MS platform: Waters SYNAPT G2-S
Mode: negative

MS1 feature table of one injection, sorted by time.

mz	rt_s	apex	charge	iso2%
243.124	171	3.5e3	-	-
291.135	171	1.7e3	-	-
254.103	171	1.4e3	-	-
255.124	171	1.2e3	-	-
304.123	171	8.7e2	-	-
307.176	171	8.5e2	-	-
314.114	171	7.6e2	-	-
296.009	171	6.5e2	-	-
491.084	171	5.5e2	-	-
558.138	171	5.4e2	-	-
214.966	171	5.1e2	-	-
242.997	172	3.3e3	-	-
263.150	172	3.1e3	-	-
417.177	172	3.0e3	1	-
418.209	172	2.4e3	-	-
306.995	172	2.3e3	1	-
119.050	172	2.3e3	-	-
202.108	172	2.2e3	-	-
246.992	172	2.1e3	-	-
295.130	172	1.6e3	-	-
403.162	172	1.6e3	-	-
139.040	172	1.3e3	-	-
291.109	172	1.3e3	-	-
590.287	172	1.2e3	-	-
358.198	172	9.7e2	-	-
227.038	172	9.7e2	-	-
167.035	172	8.2e2	-	-
343.141	172	7.5e2	-	-
521.167	172	7.5e2	-	-
445.209	172	7.5e2	-	-
213.077	172	7.4e2	-	-
270.008	172	7.2e2	-	-
127.113	172	5.9e2	-	-
285.007	172	4.9e2	-	-
447.025	172	4.9e2	-	-
447.094	172	4.2e2	-	-
250.108	172	3.9e2	-	-
259.028	172	3.0e2	-	-
300.018	172	3.0e2	-	-
373.151	173	3.8e3	-	-
351.019	173	2.3e3	1	-
251.103	173	2.0e3	-	-
245.139	173	1.4e3	-	-
319.086	173	1.2e3	-	-
367.143	173	1.2e3	-	-
360.147	173	1.2e3	-	-
187.134	173	1.1e3	-	-
313.094	173	1.1e3	-	-
404.175	173	1.0e3	-	-
299.107	173	9.5e2	-	-
373.114	173	8.8e2	-	-
257.012	173	8.4e2	-	-
398.155	173	5.2e2	-	-
329.162	173	3.4e2	-	-
260.151	173	3.4e2	-	-
277.129	174	3.1e3	-	-
292.123	174	2.1e3	-	-
419.192	174	1.8e3	-	-
153.092	174	1.1e3	-	-
283.156	174	1.1e3	-	-
252.086	174	8.8e2	-	-
326.171	174	6.4e2	-	-
443.188	174	5.8e2	-	-
521.135	174	4.8e2	-	-
428.140	174	4.3e2	-	-
201.022	174	4.0e2	-	-
387.166	174	4.0e2	-	-
523.149	174	3.8e2	-	-
233.013	174	3.7e2	-	-
309.102	175	5.0e3	1	-
547.147	175	4.3e3	1	-
335.171	175	3.0e3	-	-
284.024	175	2.9e3	-	-
236.096	175	2.5e3	-	-
416.157	175	2.5e3	-	-
223.061	175	2.0e3	-	-
435.224	175	1.9e3	-	-
318.102	175	1.5e3	-	-
266.067	175	1.5e3	-	-
107.050	175	1.4e3	-	-
463.089	175	1.0e3	-	-
229.108	175	1.0e3	-	-
301.166	175	1.0e3	-	-
265.085	175	9.7e2	-	-
279.045	175	7.5e2	-	-
449.205	175	7.4e2	-	-
200.001	175	7.4e2	-	-
378.161	175	6.2e2	-	-
333.192	175	6.2e2	-	-
301.040	175	5.4e2	-	-
217.018	175	4.7e2	-	-
441.141	175	3.9e2	-	-
849.283	176	2.2e3	-	-
847.269	176	1.3e3	1	-
375.160	176	6.7e2	-	-
565.194	176	6.3e2	-	-
459.187	176	6.1e2	-	-
317.125	176	3.2e2	-	-
543.047	178	4.3e3	1	-
477.103	178	3.6e3	-	-
